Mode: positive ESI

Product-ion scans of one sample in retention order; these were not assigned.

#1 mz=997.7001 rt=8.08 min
993.745 2
994.757 1
995.709 1
997.701 100

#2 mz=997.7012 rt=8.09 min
993.745 2
994.755 1
997.700 100

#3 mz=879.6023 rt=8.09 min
175.132 1
439.359 2
821.597 8
822.602 3
823.600 1
875.086 2
875.595 5
875.653 2
876.098 3
876.610 1
877.089 1
877.599 1
879.603 100

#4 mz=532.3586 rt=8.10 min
85.103 1
89.060 3
117.093 1
124.079 1
133.085 4
144.079 1
166.089 1
177.111 3
188.104 1
210.118 1
221.137 1
232.133 1
243.153 1
254.142 1
333.183 1
395.227 1
395.730 1
521.370 1
521.877 1
525.304 1
529.881 1
530.385 1
532.358 100

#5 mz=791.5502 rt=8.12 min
99.080 1
115.075 1
117.090 1
185.114 1
215.148 1
243.157 1
301.202 1
389.247 1
503.316 1
535.342 1
563.385 1
607.399 1
651.437 1
733.543 11
734.549 3
735.553 1
787.603 1
788.021 1
788.596 1
789.564 1
791.550 100

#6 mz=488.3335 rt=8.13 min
80.057 1
85.099 1
87.044 1
89.061 7
102.068 1
111.115 1
131.072 1
133.086 7
144.078 1
155.099 5
164.103 1
166.090 1
168.107 1
177.114 4
178.116 1
188.104 1
199.126 1
210.122 1
221.139 2
243.151 1
254.143 1
309.193 1
351.203 1
363.229 1
477.343 1
477.842 1
485.820 1
488.332 100

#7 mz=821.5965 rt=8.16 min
817.644 1
821.596 100

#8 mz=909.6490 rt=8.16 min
905.697 1
909.648 100

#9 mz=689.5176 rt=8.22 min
687.505 1
689.517 100

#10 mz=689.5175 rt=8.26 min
687.501 1
689.518 100

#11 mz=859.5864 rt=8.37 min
115.075 2
233.175 4
429.373 52
430.375 15
857.112 3
857.604 5
859.586 100

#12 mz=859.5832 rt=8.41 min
115.075 2
175.132 3
215.147 2
273.185 2
425.366 2
429.372 35
430.378 15
431.380 2
447.296 2
563.380 1
814.556 2
856.599 1
857.106 5
857.612 6
859.585 100

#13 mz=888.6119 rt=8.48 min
99.082 2
101.095 4
108.086 2
115.075 2
117.089 5
137.107 2
157.124 3
159.137 2
166.126 2
175.133 5
204.157 1
219.160 1
226.169 1
233.176 4
244.167 1
273.179 1
291.215 2
679.452 1
721.483 1
815.056 1
815.551 1
816.059 2
885.521 1
885.603 2
886.030 1
886.129 4
886.632 7
888.606 100

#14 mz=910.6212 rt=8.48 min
99.078 1
101.095 1
108.087 1
115.074 1
117.090 4
159.139 1
166.128 1
175.132 4
233.175 3
262.200 1
291.217 2
292.211 1
320.241 1
349.261 1
447.290 2
494.866 1
505.338 2
561.368 2
815.571 1
816.057 1
823.053 1
838.066 1
900.115 1
906.666 1
907.656 6
908.138 6
908.652 7
910.620 100

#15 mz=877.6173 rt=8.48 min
101.097 14
115.074 12
157.121 19
175.134 34
179.117 13
201.130 15
215.143 17
237.159 15
244.168 23
302.210 19
331.228 12
389.264 16
433.269 15
447.296 15
505.329 16
563.380 19
621.417 24
651.434 14
679.460 16
709.473 13
737.498 19
767.520 13
873.576 62
874.088 100
874.587 50
875.080 16
875.574 14
877.607 21

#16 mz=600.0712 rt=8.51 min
81.031 4
87.043 6
89.061 3
99.082 4
101.099 3
108.086 12
117.090 8
137.107 10
157.124 3
175.134 9
186.126 4
215.146 6
233.177 6
235.165 3
253.840 3
273.184 3
331.200 4
347.209 3
371.238 4
387.240 3
389.251 3
445.273 4
447.292 3
463.290 4
505.331 4
597.425 4
597.477 5
600.070 100

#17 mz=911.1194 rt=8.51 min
99.081 1
101.096 2
115.075 1
117.092 4
133.089 1
175.133 2
215.167 2
233.174 3
244.169 1
262.196 2
302.198 1
349.263 1
505.339 1
563.371 1
579.372 1
621.431 1
793.516 1
794.534 1
815.548 1
907.127 2
907.614 1
907.670 3
908.144 6
908.637 6
908.948 1
909.161 2
909.612 11
911.122 100

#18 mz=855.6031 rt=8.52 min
99.082 14
117.091 50
157.123 20
175.132 20
179.117 16
186.122 30
215.147 19
233.175 16
237.161 16
244.169 22
273.186 43
295.202 33
302.209 22
324.220 13
389.256 20
505.337 23
563.375 30
621.421 27
679.455 22
737.497 17
781.525 16
795.550 17
851.573 71
852.075 100
852.568 60
853.076 28
853.578 16
855.604 19

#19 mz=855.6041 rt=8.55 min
115.076 28
117.091 66
157.120 34
175.134 38
186.125 34
208.136 28
215.144 35
233.174 42
244.164 38
273.187 61
295.199 39
331.227 27
389.251 43
447.293 57
505.333 48
506.337 25
561.362 25
563.373 65
621.414 66
665.454 27
679.464 41
723.485 26
737.502 44
839.565 30
851.585 66
852.069 100
852.577 62
853.579 34

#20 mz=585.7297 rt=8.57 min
81.031 8
87.042 5
108.085 15
117.089 6
137.107 8
166.132 3
175.132 13
186.128 8
195.152 3
195.803 7
206.140 6
233.172 7
255.154 3
255.203 3
273.188 4
291.218 4
402.261 4
419.259 3
433.278 4
447.293 6
477.301 3
503.322 4
505.340 4
563.380 5
582.396 4
583.468 3
583.878 5
585.727 100

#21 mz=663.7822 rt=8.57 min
81.031 2
87.043 3
87.084 2
99.079 3
108.086 5
115.068 2
117.091 7
137.107 3
157.100 3
166.130 5
175.135 7
233.171 2
234.830 2
238.145 3
331.211 2
371.239 2
421.236 3
423.354 4
489.328 3
505.343 3
603.446 2
621.433 3
632.934 3
660.504 4
661.466 12
661.792 4
662.117 5
663.777 100

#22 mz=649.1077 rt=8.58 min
87.046 4
89.062 3
99.080 5
108.084 7
115.075 3
117.092 13
137.106 13
157.120 3
166.128 3
175.134 9
177.112 3
195.145 3
196.140 2
233.176 6
264.179 3
340.233 3
405.248 3
447.299 3
491.329 3
505.337 3
541.275 3
546.368 3
563.376 3
645.472 4
646.494 4
647.460 6
647.508 5
649.101 100

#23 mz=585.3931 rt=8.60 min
81.032 4
87.044 3
101.097 2
108.087 6
115.081 2
117.092 6
157.102 4
157.119 2
175.130 6
186.121 2
204.156 2
215.142 3
224.170 2
233.180 4
243.160 4
244.166 3
301.197 2
306.201 2
329.195 2
389.241 3
429.288 2
477.298 2
505.333 2
563.379 4
582.409 3
583.426 2
583.458 3
585.393 100

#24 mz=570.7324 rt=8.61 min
79.066 30
81.031 30
87.044 31
99.079 36
101.096 28
108.085 100
117.090 73
137.107 24
157.121 30
159.121 20
166.127 52
175.129 45
186.125 27
215.151 61
224.168 29
233.174 32
234.175 24
244.165 38
253.845 26
317.173 20
331.205 27
375.232 21
389.253 22
447.296 31
505.336 22
550.483 25
563.363 21
568.395 21

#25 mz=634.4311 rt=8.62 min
81.032 6
87.043 5
89.062 6
99.081 6
108.086 8
115.075 8
117.091 11
137.106 4
166.128 4
175.134 10
186.122 6
195.148 3
211.093 4
233.174 5
234.175 3
253.163 3
291.213 4
313.201 3
331.207 3
347.213 3
389.248 3
409.263 3
447.293 4
563.377 3
619.417 3
631.424 3
631.661 3
634.425 100

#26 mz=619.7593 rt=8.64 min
81.033 20
108.086 37
115.074 18
117.093 41
166.129 17
175.134 27
215.150 19
233.181 17
245.938 32
246.919 18
247.933 18
274.932 19
287.947 26
289.943 29
309.953 17
311.946 16
331.953 29
351.962 31
393.973 31
413.976 19
415.970 21
455.987 26
475.995 30
477.989 33
540.006 100
541.010 18
558.017 33
617.439 36

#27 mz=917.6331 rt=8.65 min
87.045 2
99.080 2
101.060 1
101.096 1
108.088 1
115.075 3
117.090 3
157.122 2
175.135 3
215.165 1
224.170 1
233.176 2
253.191 1
262.197 2
291.219 4
313.199 1
349.254 2
563.376 1
679.471 1
729.499 1
844.572 1
845.076 1
845.582 2
853.572 1
913.642 1
915.152 5
915.647 5
917.628 100

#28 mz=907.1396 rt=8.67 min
99.081 43
101.095 48
115.075 59
117.091 66
157.122 67
175.135 86
186.124 49
215.146 61
233.177 67
244.168 72
273.187 65
302.209 67
331.226 33
389.255 59
503.316 36
505.337 50
563.380 32
621.423 64
665.444 35
679.456 41
709.472 50
737.499 43
767.515 40
825.552 43
883.595 34
902.614 37
903.107 97
903.608 100

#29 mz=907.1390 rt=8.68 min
99.080 45
101.095 43
117.092 89
157.121 71
175.133 58
179.115 35
186.122 50
215.145 42
233.175 43
244.167 65
273.186 75
302.208 51
419.262 44
491.324 54
505.331 76
535.349 45
563.385 38
593.388 44
621.418 62
651.431 36
665.448 40
679.463 37
709.474 36
723.486 38
767.513 74
903.115 83
903.606 100
904.112 36

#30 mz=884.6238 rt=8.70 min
115.075 33
117.093 38
157.122 31
175.132 40
215.146 38
233.176 37
237.156 29
244.166 40
273.189 34
295.197 28
302.204 26
331.228 28
360.249 31
389.253 43
447.291 40
491.321 28
505.339 33
549.364 33
621.421 54
679.464 35
723.493 36
737.501 34
795.546 29
880.589 100
881.097 97
881.604 87
882.094 30
882.626 42

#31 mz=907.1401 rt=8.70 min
99.080 46
101.096 68
115.076 64
117.091 100
157.122 60
175.135 65
201.133 38
215.146 45
233.173 80
244.166 87
259.172 69
273.186 63
295.198 38
302.206 69
447.295 56
535.344 50
563.376 60
621.421 52
651.426 64
709.476 59
710.477 50
723.484 47
737.502 53
767.509 43
825.555 73
903.109 62
903.599 62
904.114 50

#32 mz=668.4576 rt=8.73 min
87.045 6
99.080 5
100.087 3
101.097 4
108.087 9
115.076 4
117.090 6
133.088 4
137.109 5
157.126 3
166.127 3
175.132 9
208.139 3
224.173 3
233.190 3
301.226 4
313.202 4
433.284 3
491.314 3
505.343 3
563.374 5
564.863 3
665.446 5
666.438 3
666.477 3
666.702 3
666.950 5
668.448 100

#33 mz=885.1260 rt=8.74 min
99.082 43
101.096 47
115.077 41
117.091 100
157.122 44
175.134 50
179.117 29
186.124 57
215.146 76
233.174 40
237.160 43
244.167 78
266.180 31
273.187 67
302.211 52
302.710 27
331.229 34
389.254 30
447.295 42
505.336 38
563.378 40
621.417 33
679.460 39
723.483 40
737.510 30
839.573 32
881.092 57
881.626 49

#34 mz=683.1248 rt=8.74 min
81.032 5
87.047 3
99.080 4
108.086 4
115.075 5
117.091 6
137.108 5
166.124 4
175.131 4
177.109 3
186.121 3
195.150 3
206.137 2
215.147 2
227.137 2
244.169 3
253.165 2
267.167 2
291.213 3
363.197 2
389.255 2
447.300 2
605.373 2
679.462 3
680.462 3
681.128 2
681.466 6
683.123 100

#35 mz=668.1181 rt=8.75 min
81.032 3
101.061 2
108.085 3
115.077 6
117.090 7
137.106 3
147.104 3
157.120 3
166.125 3
175.133 6
186.127 3
195.805 2
204.154 2
215.152 5
233.176 4
244.168 2
253.192 3
291.217 2
302.207 6
349.260 2
432.289 2
468.291 2
487.325 2
551.344 3
621.409 3
665.445 4
668.114 100

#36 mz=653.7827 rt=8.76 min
81.032 3
99.080 6
101.096 5
108.087 10
115.078 6
117.091 7
137.108 8
157.122 4
159.142 3
175.134 10
186.125 3
195.151 3
215.144 3
233.177 8
243.156 2
244.167 4
291.216 2
323.218 2
375.242 4
389.248 4
411.365 5
419.263 4
447.290 3
505.346 4
651.422 3
651.457 3
651.795 3
653.774 100

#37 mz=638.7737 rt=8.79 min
87.042 25
99.080 18
101.100 18
103.075 19
108.086 85
115.075 23
117.088 59
137.106 63
166.127 43
175.133 100
186.125 22
195.151 28
195.803 21
208.136 16
211.092 28
215.146 29
233.175 37
255.185 21
273.193 16
302.207 23
371.245 16
389.249 17
398.277 17
447.289 21
617.459 31
635.118 22
635.462 65
636.466 48

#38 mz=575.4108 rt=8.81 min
81.031 32
87.045 28
99.080 40
108.085 96
115.075 45
117.090 100
137.106 48
157.106 34
157.121 35
166.128 43
175.133 39
186.125 31
195.150 34
195.805 33
206.138 32
214.138 18
215.149 50
224.172 26
233.176 48
253.193 22
273.184 16
291.214 16
331.218 19
389.252 29
447.293 30
503.316 21
505.336 31
563.374 27

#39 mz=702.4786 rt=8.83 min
101.095 4
108.085 9
117.091 18
137.107 10
161.115 6
166.130 4
175.138 4
186.125 5
195.148 11
224.173 5
233.173 5
254.162 5
273.183 4
301.196 7
373.250 6
407.943 4
461.263 5
497.323 4
563.378 6
621.428 4
663.413 4
698.476 6
698.789 5
699.468 12
699.775 5
700.473 9
700.812 5
702.472 100

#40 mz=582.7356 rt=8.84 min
99.080 42
115.076 50
117.091 75
175.132 59
186.123 42
215.142 42
228.819 33
244.166 52
247.830 100
248.164 38
267.177 64
273.183 46
302.207 79
313.195 32
351.221 40
371.245 45
380.246 58
389.255 60
409.264 63
409.766 46
411.361 35
438.292 36
438.794 40
447.293 81
467.310 49
467.804 32
505.334 46
563.375 48

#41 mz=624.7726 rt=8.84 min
540.006 6
622.029 100
623.033 17

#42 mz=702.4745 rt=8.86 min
87.045 3
99.081 4
101.079 3
101.097 3
108.087 5
115.075 3
117.092 8
133.087 3
137.108 3
157.104 3
175.134 5
185.115 4
186.126 6
215.155 3
233.175 5
291.212 4
424.261 2
491.313 3
503.317 3
549.361 2
653.447 3
698.981 3
699.431 3
699.492 5
699.541 3
700.493 6
700.830 6
702.471 100

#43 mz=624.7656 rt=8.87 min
117.092 4
540.007 7
622.028 100
623.032 17

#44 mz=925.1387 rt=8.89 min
99.082 1
101.096 1
115.078 1
117.091 4
157.124 1
166.125 1
175.133 3
195.151 1
204.153 1
233.175 4
244.162 1
255.189 1
262.195 2
271.205 1
291.217 2
320.236 1
349.256 1
622.428 1
738.502 1
921.144 1
921.650 1
922.006 3
922.157 6
922.659 5
923.009 1
923.160 4
923.628 15
925.138 100

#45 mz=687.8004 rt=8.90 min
81.031 2
87.045 4
89.057 4
101.093 3
108.086 7
115.074 6
117.090 9
166.129 5
175.134 5
195.151 2
206.139 3
215.147 4
233.174 8
235.165 3
273.188 3
273.209 3
291.207 3
389.252 5
391.229 2
445.279 3
447.304 4
491.320 4
563.368 3
685.486 4
685.530 5
685.809 3
686.138 3
687.796 100

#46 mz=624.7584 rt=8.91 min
540.004 9
622.029 100
623.029 15
624.757 30

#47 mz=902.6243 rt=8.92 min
99.081 2
101.096 5
115.075 3
117.090 7
137.106 1
157.124 4
159.137 2
166.129 1
175.133 8
197.144 2
204.153 3
224.166 1
226.171 2
233.174 7
255.187 3
262.195 2
284.207 2
291.215 3
302.202 1
320.237 1
349.258 2
407.307 1
505.342 1
874.104 1
899.631 2
900.144 7
900.645 6
902.623 100

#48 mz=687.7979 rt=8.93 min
81.033 2
99.083 5
108.086 6
115.074 6
117.090 10
137.108 3
157.117 3
166.126 4
175.133 5
195.152 3
233.173 6
244.163 4
291.217 3
313.197 2
401.246 2
435.257 2
447.296 3
493.305 2
503.315 2
505.335 4
609.377 3
621.407 3
679.465 4
685.458 3
685.513 6
685.808 4
686.130 2
687.795 100

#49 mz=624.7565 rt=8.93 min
540.006 7
622.029 100
623.033 17
624.757 32

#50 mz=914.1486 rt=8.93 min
99.080 44
101.097 64
115.078 57
117.091 95
157.123 52
175.135 100
186.125 58
208.138 49
215.145 99
233.173 61
244.168 54
273.191 61
295.201 55
302.210 65
331.228 47
389.251 44
505.333 44
563.385 55
619.399 51
621.419 72
665.442 44
679.459 83
723.483 68
737.506 60
795.544 48
910.112 50
910.615 87
911.110 45

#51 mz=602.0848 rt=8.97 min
81.030 8
87.045 10
99.080 15
108.085 12
117.091 30
137.106 8
157.121 9
175.133 15
186.122 11
214.137 7
233.177 11
244.168 9
247.829 13
248.164 10
267.177 10
331.230 9
371.236 9
380.244 8
389.248 8
409.265 11
411.363 100
412.366 31
438.283 15
445.282 7
447.295 13
467.812 11
505.335 7
599.482 7
